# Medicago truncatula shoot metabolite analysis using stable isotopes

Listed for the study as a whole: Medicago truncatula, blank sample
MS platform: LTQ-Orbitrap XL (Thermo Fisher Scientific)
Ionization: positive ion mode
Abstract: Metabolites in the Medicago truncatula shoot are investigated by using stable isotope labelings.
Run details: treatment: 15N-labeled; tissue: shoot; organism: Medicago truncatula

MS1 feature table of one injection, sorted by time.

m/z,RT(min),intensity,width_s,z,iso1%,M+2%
412.223,23.73,3.5e5,9,1,22,-
321.145,23.73,2.7e5,10,-,-,-
367.124,23.73,2.0e5,7,2,45,-
411.226,23.73,1.9e5,7,-,-,-
410.229,23.73,1.7e5,7,-,-,-
322.142,23.73,1.5e5,7,-,-,-
426.234,23.73,1.5e5,21,1,22,-
634.329,23.73,1.4e5,7,1,31,-
389.147,23.73,1.4e5,7,-,-,-
348.150,23.73,1.2e5,7,2,48,-
717.275,23.73,1.2e5,7,-,-,-
374.218,23.76,3.3e5,9,1,18,-
441.197,23.76,2.2e5,8,-,-,-
354.176,23.76,2.1e5,9,-,-,-
229.073,23.79,7.2e5,9,2,16,-
231.050,23.79,4.5e5,9,1,8,-
517.317,23.79,4.3e5,8,1,31,-
679.370,23.79,3.3e5,8,1,36,-
696.396,23.79,2.7e5,8,1,36,-
135.117,23.79,2.5e5,9,-,-,-
961.226,23.79,2.2e5,11,-,-,-
464.250,23.79,2.1e5,8,1,25,-
720.309,23.79,2.1e5,9,1,29,-
383.171,23.79,2.0e5,9,-,-,-
703.282,23.79,2.0e5,9,1,34,-
457.139,23.79,1.9e5,8,1,17,-
105.018,23.79,1.8e5,9,-,-,-
127.039,23.79,1.7e5,11,-,-,-
854.403,23.79,1.6e5,6,-,-,-
365.160,23.79,1.5e5,8,-,-,-
455.153,23.83,5.6e5,9,1,22,13
727.284,23.83,2.7e5,8,1,14,33
731.271,23.83,1.5e5,8,1,39,-
236.063,23.83,1.4e5,9,-,-,-
728.278,23.83,1.2e5,8,1,72,67
379.139,23.83,1.2e5,8,-,-,-
559.143,23.86,4.1e5,9,1,27,-
501.140,23.86,3.5e5,9,1,30,-
388.161,23.86,3.4e5,8,1,19,-
313.108,23.86,2.7e5,9,-,-,-
288.058,23.86,1.8e5,8,-,-,-
355.118,23.86,1.6e5,9,-,-,-
331.118,23.86,1.2e5,9,-,-,-
393.116,23.86,1.2e5,11,-,-,-
545.205,23.86,1.2e5,9,-,-,-
1137.571,23.89,2.3e5,9,1,58,-
827.252,23.89,1.5e5,7,-,-,-
323.207,23.89,1.3e5,9,-,-,-
563.190,23.92,7.5e5,7,1,31,-
185.539,23.92,7.3e5,11,2,14,-
308.125,23.92,5.3e5,9,1,17,30
404.156,23.92,4.1e5,9,1,18,-
273.087,23.92,3.9e5,11,1,14,29
581.189,23.92,3.8e5,7,1,19,53
310.072,23.92,3.3e5,7,2,38,-
314.077,23.92,2.6e5,9,1,18,18
336.156,23.92,2.3e5,7,-,-,-
603.171,23.92,1.8e5,9,-,-,-
186.537,23.92,1.8e5,9,-,-,-
186.038,23.92,1.8e5,9,-,-,-
245.092,23.92,1.7e5,9,-,-,-
309.122,23.92,1.7e5,7,-,-,-
311.069,23.92,1.6e5,7,-,-,-
582.185,23.92,1.6e5,7,-,-,-
409.111,23.92,1.5e5,9,-,-,-
639.268,23.92,1.4e5,7,-,-,-
562.193,23.92,1.3e5,7,-,-,-
194.545,23.92,1.3e5,11,-,-,-
598.216,23.92,1.3e5,7,-,-,-
433.170,23.95,8.3e5,15,1,15,-
428.213,23.95,6.5e5,7,1,17,-
456.245,23.95,2.9e5,9,-,-,-
393.176,23.95,1.9e5,11,1,18,-
411.187,23.95,1.8e5,7,-,-,-
108.356,23.95,1.4e5,12,-,-,-
763.294,23.95,1.2e5,7,-,-,-
490.229,23.98,8.0e5,8,1,24,-
473.203,23.98,4.6e5,10,1,25,-
371.207,23.98,4.4e5,10,1,19,-
207.138,23.98,3.9e5,8,1,13,-
209.154,23.98,2.8e5,21,1,13,-
495.185,23.98,2.4e5,8,1,20,-
507.080,23.98,2.2e5,14,2,47,-
225.149,23.98,2.1e5,10,-,-,-
492.075,24.01,1.8e5,12,2,49,-
607.334,24.05,1.5e5,11,-,-,-
289.107,24.05,1.3e5,9,-,-,-
961.226,24.08,5.0e5,11,1,46,15
931.215,24.08,2.6e5,11,1,59,16
132.004,24.08,1.4e5,177,-,-,-
1253.582,24.08,1.4e5,9,-,-,-
475.218,24.08,1.3e5,14,1,25,-
492.245,24.12,3.0e5,13,1,22,-
608.292,24.12,2.4e5,11,1,28,-
410.203,24.12,1.7e5,11,-,-,-
712.289,24.12,1.5e5,11,2,67,-
398.203,24.12,1.4e5,9,-,-,-
497.200,24.12,1.3e5,11,1,25,-
363.165,24.12,1.2e5,9,-,-,-
458.239,24.16,6.1e5,9,1,25,-
373.223,24.16,3.1e5,9,1,19,-
319.103,24.16,2.5e5,9,-,-,-
505.135,24.16,2.5e5,9,1,26,-
446.203,24.16,1.5e5,9,-,-,-
723.288,24.16,1.2e5,11,1,61,-
520.276,24.16,1.2e5,11,-,-,-
753.167,24.20,1.8e5,8,1,48,-
533.130,24.23,6.7e5,8,1,29,-
682.262,24.23,2.1e5,10,-,-,-
713.304,24.23,1.3e5,8,-,-,-
407.124,24.23,1.3e5,10,-,-,-
377.181,24.26,5.8e5,14,1,19,-
412.218,24.26,3.8e5,12,1,18,-
417.174,24.26,3.5e5,9,1,19,-
359.171,24.26,2.3e5,14,1,18,-
563.141,24.26,1.9e5,9,1,22,-
395.192,24.29,8.2e5,11,1,18,-
346.045,24.29,2.7e5,11,1,11,-
504.281,24.29,2.6e5,7,1,24,-
497.171,24.29,2.0e5,12,1,23,-
934.466,24.29,1.6e5,7,-,-,-
503.213,24.29,1.3e5,9,-,-,-
393.116,24.32,5.4e5,9,1,17,-
205.044,24.32,3.2e5,9,2,21,-
542.214,24.32,1.6e5,7,1,48,51
1253.582,24.35,7.4e5,9,1,67,26
646.268,24.35,5.1e5,9,2,64,-
337.155,24.35,3.6e5,9,1,17,-
1121.539,24.35,3.1e5,9,1,58,-
1135.555,24.35,2.9e5,7,1,58,-
377.135,24.35,2.9e5,9,1,19,61
843.439,24.35,2.0e5,7,-,-,-
681.386,24.35,1.9e5,7,1,40,-
336.158,24.35,1.8e5,9,-,-,-
519.333,24.35,1.6e5,9,1,38,-
335.161,24.35,1.6e5,7,-,-,-
378.132,24.35,1.4e5,9,-,-,-
1275.564,24.35,1.2e5,9,1,65,-
712.273,24.39,4.2e5,11,1,18,36
1270.609,24.39,3.4e5,9,1,62,29
748.325,24.39,3.3e5,10,1,28,-
535.146,24.39,2.5e5,9,1,26,-
713.267,24.39,1.4e5,14,-,-,-
734.254,24.39,1.2e5,15,1,39,40
783.178,24.42,6.0e5,10,1,39,29
271.154,24.42,5.8e5,8,1,14,-
799.173,24.42,5.7e5,10,1,42,10
334.223,24.42,3.4e5,10,1,19,-
184.573,24.42,2.2e5,12,-,-,-
715.263,24.42,1.9e5,14,1,47,-
235.133,24.42,1.3e5,8,-,-,-
724.340,24.42,1.3e5,8,1,40,-
453.234,24.42,1.3e5,10,-,-,-
173.065,24.42,1.2e5,8,-,-,-
436.218,24.45,7.9e5,8,1,18,-
441.174,24.45,2.2e5,10,1,22,-
727.294,24.48,1.8e5,10,2,67,-
505.135,24.48,1.5e5,10,1,29,-
1091.529,24.52,5.8e5,9,1,53,18
1108.555,24.52,4.6e5,9,1,55,-
565.241,24.52,3.3e5,9,2,61,-
417.176,24.52,2.2e5,11,-,-,-
1415.634,24.52,2.1e5,13,1,73,-
452.213,24.52,2.0e5,9,-,-,-
481.265,24.52,1.9e5,19,1,23,-
457.156,24.52,1.9e5,9,-,-,-
1113.511,24.52,1.4e5,9,-,-,-
711.281,24.52,1.4e5,7,2,68,-
435.187,24.52,1.2e5,9,-,-,-
1121.539,24.56,5.7e5,11,1,61,18
665.283,24.56,3.0e5,9,1,25,28
473.202,24.56,2.8e5,11,1,21,-
1138.566,24.56,2.7e5,9,-,-,-
843.438,24.56,2.6e5,11,1,43,-
580.247,24.56,2.5e5,9,-,-,-
415.161,24.56,1.9e5,11,-,-,-
499.239,24.56,1.2e5,11,-,-,-
563.190,24.60,4.4e5,11,1,29,-
377.181,24.60,3.8e5,13,-,-,-
647.272,24.60,2.0e5,11,-,-,-
490.229,24.60,1.7e5,11,1,22,-
1121.575,24.60,1.7e5,11,1,62,-
650.262,24.60,1.6e5,9,-,-,-
769.162,24.60,1.3e5,9,-,-,-
359.171,24.60,1.2e5,18,1,16,-
533.130,24.64,2.0e5,11,-,-,-
1283.592,24.64,1.2e5,13,1,66,-
1407.606,24.67,2.7e5,13,1,72,25
548.201,24.67,1.3e5,11,-,-,-
1402.650,24.70,7.6e5,13,1,70,29
409.207,24.70,6.0e5,10,1,17,-
735.256,24.70,4.3e5,13,1,31,10
431.189,24.70,3.7e5,8,1,15,-
426.234,24.70,3.5e5,10,1,17,-
519.332,24.70,2.9e5,13,1,34,-
353.145,24.70,2.7e5,8,-,-,-
335.134,24.70,2.1e5,8,-,-,-
603.214,24.70,2.0e5,13,-,-,-
929.475,24.70,1.8e5,13,1,54,-
249.061,24.70,1.8e5,10,-,-,-
720.275,24.70,1.7e5,13,2,84,-
153.959,24.70,1.6e5,10,-,-,-
867.299,24.74,4.2e5,10,1,33,-
589.195,24.74,3.8e5,9,1,32,-
1061.518,24.74,3.4e5,10,1,49,17
1386.125,24.74,3.2e5,10,1,43,-
586.204,24.74,2.3e5,9,-,-,-
588.197,24.74,1.6e5,9,-,-,-
177.149,24.78,4.1e5,7,-,-,-
341.139,24.78,4.1e5,8,1,18,-
624.229,24.78,3.2e5,10,1,33,-
311.128,24.78,1.3e5,8,-,-,-
947.408,24.81,1.6e5,8,2,96,-
255.099,24.81,1.5e5,8,-,-,-
606.277,24.81,1.5e5,10,-,-,-
516.302,24.84,5.9e5,10,1,24,-
226.078,24.84,4.8e5,10,2,20,-
958.508,24.84,4.8e5,8,-,-,-
415.182,24.84,4.6e5,10,-,-,-
727.294,24.84,2.8e5,10,2,72,-
1415.635,24.84,2.7e5,8,-,-,-
339.202,24.84,2.6e5,10,-,-,-
295.103,24.84,2.1e5,10,-,-,-
218.567,24.84,1.7e5,8,-,-,-
253.128,24.84,1.5e5,8,-,-,-
509.200,24.84,1.2e5,8,-,-,-
283.095,24.84,1.2e5,10,-,-,-
368.192,24.88,2.8e5,10,1,14,-
215.573,24.88,2.0e5,8,-,-,-
373.147,24.88,1.8e5,10,1,24,-
476.250,24.91,6.3e5,8,1,25,-
712.272,24.91,5.7e5,10,1,18,34
175.148,24.91,3.3e5,8,-,-,-
481.205,24.91,2.7e5,8,1,26,-
743.315,24.91,2.7e5,10,1,20,27
715.263,24.91,2.6e5,10,1,49,-
353.145,24.91,2.5e5,10,1,17,-
516.208,24.91,2.5e5,10,1,24,-
713.267,24.91,1.9e5,10,-,-,-
569.281,24.91,1.6e5,10,-,-,-
734.254,24.91,1.5e5,10,-,-,-
747.302,24.91,1.3e5,10,1,51,-
490.229,24.91,1.2e5,12,1,23,-
533.235,24.91,1.2e5,12,-,-,-
555.266,24.94,5.1e5,8,1,26,-
572.292,24.94,4.8e5,10,1,32,-
577.247,24.94,2.0e5,8,-,-,-
499.203,24.94,1.8e5,10,-,-,-
473.203,24.94,1.5e5,14,-,-,-
459.223,24.94,1.4e5,10,1,27,-
297.110,24.94,1.2e5,8,-,-,-
681.386,24.98,1.8e5,10,1,39,-
1135.519,25.01,6.3e5,8,1,59,-
1416.630,25.01,5.0e5,8,1,69,30
1421.586,25.01,1.5e5,10,1,71,35
1003.476,25.01,1.4e5,8,1,54,-
695.365,25.01,1.2e5,10,-,-,-
474.234,25.04,6.9e5,11,1,25,-
502.266,25.04,6.7e5,13,1,31,-
913.408,25.04,4.5e5,8,1,47,-
525.364,25.04,4.3e5,8,1,28,-
191.143,25.04,3.6e5,11,-,-,-
209.154,25.04,2.6e5,15,1,11,-
440.250,25.04,2.2e5,8,-,-,-
421.186,25.04,2.2e5,8,-,-,-
947.379,25.04,2.0e5,8,2,128,-
477.104,25.04,1.8e5,8,-,-,-
476.181,25.04,1.6e5,8,2,50,-
646.268,25.08,6.8e5,17,2,59,-
535.146,25.08,5.9e5,8,1,28,-
1270.608,25.08,3.7e5,11,1,67,23
552.172,25.08,2.2e5,8,1,31,-
1275.564,25.08,1.4e5,11,1,71,-
735.256,25.11,4.6e5,11,1,30,-
569.281,25.11,1.9e5,11,-,-,-
139.287,25.11,1.6e5,9,-,-,-
611.365,25.11,1.5e5,11,1,30,-
1254.084,25.11,1.4e5,11,1,65,-
929.475,25.15,3.5e5,13,1,50,18
589.213,25.15,1.5e5,9,-,-,-
1402.650,25.19,6.0e5,13,1,77,35
603.214,25.19,4.9e5,11,1,22,-
1061.518,25.19,4.2e5,11,1,52,18
867.299,25.19,2.9e5,9,1,28,-
1407.606,25.19,1.8e5,13,1,63,27
580.247,25.19,1.8e5,11,2,75,-
663.375,25.19,1.7e5,9,-,-,-
1386.125,25.19,1.5e5,9,-,-,-
1223.571,25.19,1.5e5,13,1,68,33
975.481,25.19,1.5e5,11,-,-,-
959.486,25.19,1.3e5,11,-,-,-
1138.566,25.23,2.8e5,9,1,56,-
1091.529,25.23,2.1e5,13,-,-,-
989.460,25.30,5.4e5,9,1,51,-
1003.476,25.30,5.1e5,9,1,51,-
857.418,25.30,4.2e5,9,1,40,-
1289.543,25.30,3.1e5,9,1,62,-
533.130,25.30,2.2e5,9,-,-,-
126.169,25.30,1.5e5,9,-,-,-
521.260,25.34,4.6e5,9,1,23,-
727.294,25.34,3.3e5,9,1,36,-
975.517,25.34,2.7e5,11,1,60,15
503.250,25.34,1.6e5,9,-,-,-
726.298,25.34,1.4e5,9,-,-,-
709.283,25.34,1.2e5,7,-,-,-
180.031,25.34,1.2e5,11,-,-,-
474.234,25.38,5.9e5,11,1,25,-
502.266,25.38,3.2e5,11,1,35,-
1149.534,25.38,1.6e5,7,-,-,-
439.197,25.41,5.8e5,11,1,22,-
248.081,25.41,3.1e5,11,-,-,-
267.100,25.41,3.1e5,9,-,-,-
1275.564,25.41,3.0e5,11,1,62,28
975.483,25.41,2.6e5,9,1,62,-
266.103,25.41,2.1e5,9,-,-,-
191.143,25.41,2.1e5,11,-,-,-
989.497,25.41,1.5e5,9,1,48,-
441.161,25.41,1.2e5,11,-,-,-
638.252,25.45,5.5e5,11,2,65,-
973.466,25.45,4.9e5,11,1,50,-
735.257,25.45,3.3e5,17,1,36,-
139.287,25.45,2.9e5,9,-,-,-
841.423,25.45,2.9e5,11,1,49,-
1259.533,25.45,1.9e5,9,1,53,-
1254.084,25.45,1.8e5,9,1,40,-
139.399,25.45,1.8e5,9,-,-,-
481.205,25.49,3.7e5,8,1,20,-
695.365,25.49,3.3e5,13,1,39,-
249.089,25.49,1.5e5,8,-,-,-
523.349,25.49,1.2e5,19,1,28,-
587.237,25.52,7.3e5,8,2,57,-
1003.476,25.52,6.2e5,8,1,51,-
857.418,25.52,3.9e5,8,1,44,-
1157.501,25.52,3.4e5,8,1,59,-
989.461,25.52,3.3e5,8,1,49,-
397.244,25.52,2.6e5,12,1,18,-
785.194,25.52,2.1e5,10,1,35,-
414.270,25.52,2.0e5,10,-,-,-
419.226,25.52,1.8e5,10,-,-,-
126.169,25.52,1.7e5,8,-,-,-
677.354,25.52,1.4e5,22,1,45,-
485.260,25.55,6.9e5,10,1,25,-
507.242,25.55,4.1e5,8,1,22,-
177.149,25.55,3.7e5,8,-,-,-
439.577,25.55,1.6e5,14,2,57,-
821.155,25.55,1.3e5,14,1,52,-
323.207,25.55,1.2e5,8,-,-,-
1207.576,25.59,5.8e5,8,1,61,22
929.476,25.59,4.7e5,10,1,45,14
488.271,25.59,1.7e5,10,-,-,-
1133.539,25.59,1.2e5,8,1,83,-
631.263,25.62,8.3e5,10,2,64,-
959.486,25.62,7.4e5,12,1,50,15
651.776,25.62,4.1e5,10,2,61,-
1245.553,25.62,3.3e5,10,1,68,20
1061.518,25.62,2.5e5,10,1,55,-
827.444,25.62,2.0e5,10,1,40,-
813.428,25.62,1.9e5,12,1,60,-
1138.566,25.65,6.9e5,11,1,57,23
603.214,25.65,6.4e5,9,1,24,-
580.247,25.65,5.7e5,11,2,69,-
1143.521,25.65,2.2e5,11,1,68,-
989.497,25.65,1.5e5,9,1,55,-
441.161,25.65,1.3e5,12,1,23,-
471.172,25.65,1.2e5,9,-,-,-
843.439,25.65,1.2e5,9,1,45,-
503.338,25.69,2.9e5,9,-,-,-
683.401,25.69,2.2e5,9,-,-,-
550.271,25.69,2.2e5,11,2,51,-
420.224,25.69,2.2e5,11,-,-,-
650.772,25.69,1.4e5,9,-,-,-
441.174,25.73,5.6e5,9,-,-,-
253.144,25.73,3.7e5,11,-,-,-
271.154,25.73,3.6e5,11,-,-,-
479.190,25.73,3.5e5,11,-,-,-
419.192,25.73,3.3e5,9,-,-,-
486.255,25.73,3.1e5,9,1,22,-
191.143,25.73,2.9e5,11,-,-,-
153.128,25.73,2.9e5,9,-,-,-
474.234,25.73,2.9e5,11,-,-,-
337.155,25.73,2.8e5,11,-,-,-
229.073,25.73,2.8e5,9,-,-,-
135.117,25.73,2.7e5,9,-,-,-
235.133,25.73,2.6e5,11,-,-,-
249.061,25.73,2.6e5,11,-,-,-
207.060,25.73,2.5e5,9,-,-,-
491.211,25.73,2.1e5,9,-,-,-
216.065,25.73,1.9e5,9,-,-,-
439.197,25.73,1.8e5,11,-,-,-
469.229,25.73,1.5e5,9,-,-,-
336.158,25.73,1.3e5,9,-,-,-
401.181,25.73,1.3e5,11,-,-,-
231.050,25.73,1.2e5,16,-,-,-
299.092,25.76,2.6e5,11,-,-,-
461.145,25.76,2.6e5,9,-,-,-
971.450,25.76,1.5e5,13,1,48,-
1219.588,25.76,1.3e5,9,-,-,-
1127.490,25.80,5.9e5,9,1,63,19
459.223,25.80,5.0e5,11,1,26,-
476.250,25.80,4.5e5,11,-,-,-
